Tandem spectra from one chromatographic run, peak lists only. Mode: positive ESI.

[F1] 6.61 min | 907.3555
* 515.191	11
* 907.356	999

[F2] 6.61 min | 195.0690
* 70.031	25
* 83.029	82
* 109.011	26
* 110.044	208
* 123.016	140
* 138.042	999
* 139.045	46
* 154.051	29
* 195.069	249

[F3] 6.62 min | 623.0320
* 289.931	74
* 290.914	58
* 331.943	142
* 351.953	80
* 353.948	75
* 393.965	266
* 413.973	173
* 415.965	197
* 455.983	199
* 457.979	66
* 475.991	264
* 477.985	382
* 540.004	999
* 541.006	115
* 558.016	350
* 620.409	140
* 620.911	94
* 623.031	716

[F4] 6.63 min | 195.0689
* 83.029	60
* 109.011	33
* 110.044	252
* 111.049	23
* 123.017	187
* 138.042	999
* 139.045	20
* 154.053	23
* 195.069	230

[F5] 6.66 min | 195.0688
* 83.030	67
* 109.012	32
* 110.044	289
* 123.017	184
* 138.042	999
* 139.045	42
* 154.050	21
* 195.068	258

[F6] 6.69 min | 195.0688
* 69.010	21
* 83.029	108
* 109.013	71
* 110.044	271
* 111.027	23
* 123.016	185
* 138.041	999
* 139.043	29
* 195.068	261

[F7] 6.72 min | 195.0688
* 83.029	68
* 109.011	29
* 110.043	296
* 111.027	30
* 123.016	92
* 138.042	999
* 139.046	64
* 195.069	273

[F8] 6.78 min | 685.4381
* 184.871	9
* 186.975	6
* 214.953	7
* 228.969	10
* 266.880	6
* 346.775	7
* 421.137	8
* 519.252	20
* 520.268	8
* 683.513	7
* 685.436	999

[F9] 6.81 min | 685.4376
* 104.965	8
* 163.993	7
* 184.868	7
* 195.069	10
* 214.950	16
* 228.968	9
* 268.981	6
* 421.125	8
* 519.258	8
* 520.266	11
* 643.429	7
* 685.437	999

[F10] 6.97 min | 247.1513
* 107.033	129
* 120.055	29
* 124.061	999
* 125.061	35
* 148.064	293
* 149.067	31
* 165.092	78
* 184.867	30

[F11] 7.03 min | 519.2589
* 64.942	20
* 90.944	17
* 104.963	74
* 123.089	37
* 158.942	22
* 172.960	28
* 176.047	23
* 184.869	102
* 185.868	24
* 186.975	34
* 228.966	29
* 380.348	19
* 444.378	17
* 517.362	31
* 517.472	29
* 519.258	999

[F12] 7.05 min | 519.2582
* 104.964	34
* 123.092	30
* 172.959	28
* 176.047	19
* 184.869	127
* 185.874	19
* 186.975	25
* 252.863	18
* 378.327	21
* 444.376	49
* 446.388	25
* 447.399	17
* 516.439	24
* 517.378	28
* 517.421	18
* 517.461	38
* 519.258	999

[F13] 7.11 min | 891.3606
* 172.959	11
* 195.072	11
* 226.935	14
* 240.948	17
* 415.135	70
* 499.201	18
* 891.360	999

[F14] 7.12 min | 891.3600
* 172.959	9
* 226.933	17
* 240.950	9
* 415.136	62
* 416.142	15
* 519.260	7
* 753.027	7
* 891.359	999

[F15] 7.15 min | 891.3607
* 240.954	6
* 254.970	6
* 415.137	75
* 416.143	9
* 499.194	16
* 891.359	999

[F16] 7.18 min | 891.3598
* 158.944	7
* 172.959	9
* 240.945	8
* 415.136	39
* 499.197	13
* 685.444	8
* 891.361	999

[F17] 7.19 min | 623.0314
* 184.870	92
* 186.975	62
* 252.862	77
* 268.983	66
* 331.945	229
* 351.952	152
* 393.964	273
* 395.956	79
* 413.972	107
* 415.968	179
* 455.980	280
* 457.978	92
* 475.988	313
* 477.987	305
* 540.004	999
* 541.004	128
* 558.012	313
* 623.032	742

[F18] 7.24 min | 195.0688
* 83.030	41
* 109.013	82
* 110.044	241
* 111.027	35
* 123.018	142
* 138.042	999
* 154.050	28
* 195.069	282

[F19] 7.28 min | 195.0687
* 70.031	21
* 83.027	37
* 109.012	46
* 110.043	207
* 123.017	191
* 124.083	26
* 138.042	999
* 139.044	31
* 195.068	289

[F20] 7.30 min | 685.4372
* 172.958	9
* 214.950	9
* 228.968	8
* 519.253	10
* 520.261	5
* 685.437	999

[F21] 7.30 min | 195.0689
* 70.033	31
* 83.029	139
* 98.030	28
* 109.012	66
* 110.044	348
* 123.015	130
* 138.041	999
* 139.044	58
* 195.068	214

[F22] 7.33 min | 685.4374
* 172.959	6
* 176.992	9
* 184.871	6
* 228.966	6
* 254.968	6
* 519.256	9
* 520.266	6
* 685.437	999

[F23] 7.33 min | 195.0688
* 70.031	24
* 83.028	56
* 108.028	26
* 110.043	166
* 123.016	91
* 138.041	999
* 139.043	33
* 195.069	230

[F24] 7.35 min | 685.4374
* 184.868	7
* 186.976	5
* 214.952	8
* 228.966	5
* 519.264	14
* 683.421	6
* 685.437	999

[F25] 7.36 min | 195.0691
* 83.029	61
* 98.030	36
* 109.012	41
* 110.044	203
* 123.017	132
* 138.042	999
* 139.044	29
* 195.070	204

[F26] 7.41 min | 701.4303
* 64.946	27
* 104.963	27
* 162.053	57
* 172.960	90
* 175.014	40
* 184.870	59
* 186.973	41
* 214.951	72
* 240.951	29
* 254.968	57
* 459.205	48
* 485.345	31
* 519.256	31
* 669.453	30
* 698.484	54
* 699.484	44
* 699.545	29
* 701.433	999

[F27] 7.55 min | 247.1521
* 80.915	49
* 83.030	29
* 107.033	126
* 124.061	999
* 125.064	63
* 148.064	225
* 165.092	86
* 189.100	30

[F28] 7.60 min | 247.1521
* 107.034	110
* 124.061	999
* 125.065	71
* 148.064	386
* 149.068	53
* 165.091	147
* 166.985	50

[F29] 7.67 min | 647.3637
* 104.964	43
* 156.975	26
* 158.942	29
* 172.958	58
* 176.043	34
* 184.868	23
* 186.976	62
* 210.030	16
* 214.949	58
* 228.966	30
* 240.951	28
* 254.969	35
* 519.269	19
* 644.581	24
* 645.348	25
* 645.476	23
* 645.557	26
* 647.363	999

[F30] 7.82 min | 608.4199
* 62.948	28
* 90.946	34
* 104.963	70
* 132.963	27
* 156.978	25
* 172.960	109
* 176.048	46
* 181.067	33
* 186.976	147
* 214.949	37
* 228.966	42
* 229.970	25
* 240.953	46
* 254.968	51
* 267.111	26
* 605.320	24
* 605.409	33
* 608.422	999

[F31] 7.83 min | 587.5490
* 90.946	15
* 104.964	60
* 172.959	50
* 176.045	23
* 184.870	40
* 186.975	39
* 214.952	15
* 237.092	19
* 240.951	13
* 243.117	13
* 301.201	13
* 514.466	13
* 519.259	335
* 520.260	103
* 521.267	27
* 585.479	19
* 585.526	46
* 587.549	999

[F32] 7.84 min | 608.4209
* 64.944	28
* 90.946	20
* 104.965	57
* 132.962	16
* 158.941	25
* 166.988	22
* 172.960	80
* 176.046	33
* 186.975	91
* 214.952	22
* 228.968	29
* 240.952	30
* 254.972	39
* 268.982	18
* 323.153	24
* 471.302	18
* 605.427	21
* 608.421	999

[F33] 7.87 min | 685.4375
* 172.958	8
* 186.977	5
* 228.969	6
* 254.969	9
* 519.259	10
* 647.367	6
* 683.427	6
* 685.437	999

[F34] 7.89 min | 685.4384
* 104.965	8
* 186.975	5
* 240.951	6
* 254.967	5
* 519.260	10
* 685.438	999

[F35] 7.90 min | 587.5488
* 90.946	16
* 104.965	48
* 105.966	16
* 132.962	15
* 172.959	36
* 175.014	26
* 176.047	15
* 176.992	21
* 184.870	18
* 186.975	28
* 214.950	21
* 436.976	16
* 474.318	27
* 519.258	425
* 520.260	117
* 585.450	44
* 585.531	56
* 587.549	999

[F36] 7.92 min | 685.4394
* 104.965	7
* 186.977	9
* 519.259	11
* 647.363	6
* 685.438	999

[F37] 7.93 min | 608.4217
* 90.946	72
* 104.965	61
* 172.961	208
* 175.012	63
* 176.051	69
* 176.994	79
* 186.978	200
* 210.033	40
* 228.964	70
* 240.952	56
* 254.967	72
* 268.991	37
* 323.149	65
* 585.535	38
* 606.470	38
* 608.420	999

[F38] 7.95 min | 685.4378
* 104.965	7
* 172.959	9
* 240.955	7
* 519.262	11
* 520.264	5
* 685.438	999

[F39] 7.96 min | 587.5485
* 104.964	54
* 123.090	14
* 158.943	18
* 172.958	50
* 176.995	18
* 184.867	18
* 186.977	42
* 200.932	13
* 214.949	17
* 240.948	13
* 287.154	15
* 519.258	359
* 520.263	107
* 521.265	35
* 585.450	128
* 585.533	37
* 587.549	999

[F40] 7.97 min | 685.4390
* 172.963	6
* 240.956	6
* 519.260	8
* 683.642	6
* 685.438	999

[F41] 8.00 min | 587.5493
* 64.944	19
* 90.945	17
* 104.964	50
* 166.989	16
* 172.960	17
* 175.014	15
* 176.046	14
* 176.992	26
* 184.870	19
* 186.978	29
* 254.967	15
* 371.152	20
* 519.259	393
* 520.263	143
* 521.267	15
* 585.447	93
* 585.531	25
* 587.550	999

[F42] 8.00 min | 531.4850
* 64.942	40
* 104.965	156
* 123.090	84
* 132.965	53
* 158.941	30
* 160.998	54
* 162.977	32
* 166.984	36
* 172.960	67
* 175.014	89
* 176.047	68
* 214.953	55
* 299.111	29
* 392.338	48
* 458.392	181
* 459.398	47
* 460.411	45
* 531.486	999

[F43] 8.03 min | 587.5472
* 90.946	21
* 104.964	77
* 132.962	17
* 162.979	18
* 172.957	33
* 176.046	26
* 179.080	15
* 184.874	12
* 186.975	29
* 214.951	14
* 216.902	14
* 240.950	24
* 519.257	330
* 520.259	112
* 521.273	15
* 585.444	111
* 585.525	31
* 587.548	999

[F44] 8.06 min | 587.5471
* 90.947	32
* 104.964	50
* 132.959	24
* 158.941	22
* 172.961	28
* 176.045	24
* 186.973	41
* 189.028	17
* 240.951	27
* 254.969	23
* 299.115	16
* 371.154	28
* 519.257	410
* 520.260	136
* 521.262	27
* 585.447	94
* 585.523	42
* 587.547	999

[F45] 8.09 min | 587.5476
* 90.945	39
* 104.964	43
* 107.940	19
* 132.959	27
* 166.985	31
* 172.959	51
* 176.047	23
* 184.870	23
* 186.978	44
* 254.970	25
* 370.131	26
* 371.152	21
* 519.258	404
* 520.262	138
* 521.274	20
* 585.445	130
* 585.536	38
* 587.547	999

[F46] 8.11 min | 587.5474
* 104.965	53
* 132.960	16
* 156.967	21
* 158.942	14
* 166.987	15
* 172.959	21
* 175.013	26
* 176.047	17
* 186.976	35
* 254.964	20
* 519.258	323
* 520.259	127
* 521.268	39
* 584.315	14
* 585.294	14
* 585.449	177
* 585.525	37
* 587.548	999

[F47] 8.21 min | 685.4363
* 683.423	5
* 685.436	999

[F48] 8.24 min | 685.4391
* 685.439	999

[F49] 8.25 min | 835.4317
* 685.439	999
* 686.442	457
* 687.446	113
* 688.442	23

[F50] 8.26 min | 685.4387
* 685.438	999

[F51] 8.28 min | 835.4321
* 173.058	27
* 685.439	999
* 686.442	454
* 687.444	109

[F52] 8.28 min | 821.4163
* 158.132	144
* 685.439	999
* 686.442	425
* 687.445	107

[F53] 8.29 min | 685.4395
* 685.439	999

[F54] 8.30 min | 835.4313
* 173.059	23
* 685.439	999
* 686.442	435
* 687.446	119
* 688.448	20

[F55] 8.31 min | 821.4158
* 158.132	87
* 685.438	999
* 686.441	444
* 687.445	112

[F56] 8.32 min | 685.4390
* 685.439	999

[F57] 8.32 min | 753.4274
* 88.082	69
* 685.438	999
* 686.442	476
* 687.444	109
* 688.451	21

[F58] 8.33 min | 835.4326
* 173.057	25
* 685.439	999
* 686.443	428
* 687.445	100

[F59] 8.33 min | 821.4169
* 158.133	100
* 685.440	999
* 686.442	440
* 687.445	115
* 703.454	21

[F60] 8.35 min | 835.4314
* 685.438	999
* 686.442	440
* 687.445	107
* 688.449	26

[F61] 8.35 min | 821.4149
* 158.132	83
* 685.439	999
* 686.442	467
* 687.444	133
* 688.443	20

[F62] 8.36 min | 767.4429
* 101.041	24
* 102.099	275
* 685.438	999
* 686.442	476
* 687.447	120

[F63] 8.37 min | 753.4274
* 88.082	79
* 685.438	999
* 686.442	491
* 687.446	107

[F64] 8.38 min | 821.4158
* 158.132	84
* 685.438	999
* 686.442	466
* 687.446	110

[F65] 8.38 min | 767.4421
* 102.099	271
* 685.438	999
* 686.442	490
* 687.446	113

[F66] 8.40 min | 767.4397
* 102.099	227
* 685.436	999
* 686.440	455
* 687.441	115

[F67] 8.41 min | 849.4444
* 104.964	52
* 186.975	33
* 685.436	999
* 686.439	398
* 687.443	107

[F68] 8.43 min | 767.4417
* 102.099	268
* 103.102	31
* 685.436	999
* 686.438	490
* 687.442	118

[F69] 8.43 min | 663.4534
* 104.964	25
* 172.956	41
* 383.134	112
* 439.198	333
* 440.200	153
* 495.262	999
* 496.266	483
* 497.266	82
* 551.324	561
* 552.331	193
* 553.328	52
* 607.390	164
* 608.391	132
* 609.386	31
* 661.351	25
* 663.457	54

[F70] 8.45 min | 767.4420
* 101.042	36
* 102.099	298
* 103.103	24
* 685.438	999
* 686.440	480
* 687.445	107
* 688.440	21
* 703.452	20

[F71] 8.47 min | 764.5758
* 101.043	84
* 102.099	291
* 685.437	999
* 686.440	336
* 687.444	45

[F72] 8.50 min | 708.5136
* 104.963	73
* 172.959	110
* 240.951	65
* 254.970	58
* 439.199	166
* 440.201	71
* 495.262	843
* 496.265	214
* 497.264	58
* 551.327	999
* 552.325	369
* 607.390	561
* 608.394	285
* 609.396	106
* 663.456	359
* 664.458	225
* 705.436	56
* 706.472	47

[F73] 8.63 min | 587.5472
* 90.948	32
* 104.964	70
* 172.957	43
* 186.974	35
* 221.956	21
* 254.971	34
* 331.170	23
* 519.259	432
* 520.262	116
* 521.261	57
* 585.530	152
* 587.548	999

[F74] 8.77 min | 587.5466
* 104.965	57
* 123.016	29
* 134.975	21
* 172.957	34
* 176.045	23
* 176.993	21
* 186.975	47
* 283.269	26
* 337.155	25
* 514.460	27
* 519.259	425
* 520.258	183
* 521.264	29
* 584.312	26
* 585.536	172
* 587.547	999

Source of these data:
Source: Paenibacillus
Mass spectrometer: impact HD
Sample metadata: time: 48 h; treatment: coffee extract; material: bacterial culture extract; medium: Nutrient Broth
Title: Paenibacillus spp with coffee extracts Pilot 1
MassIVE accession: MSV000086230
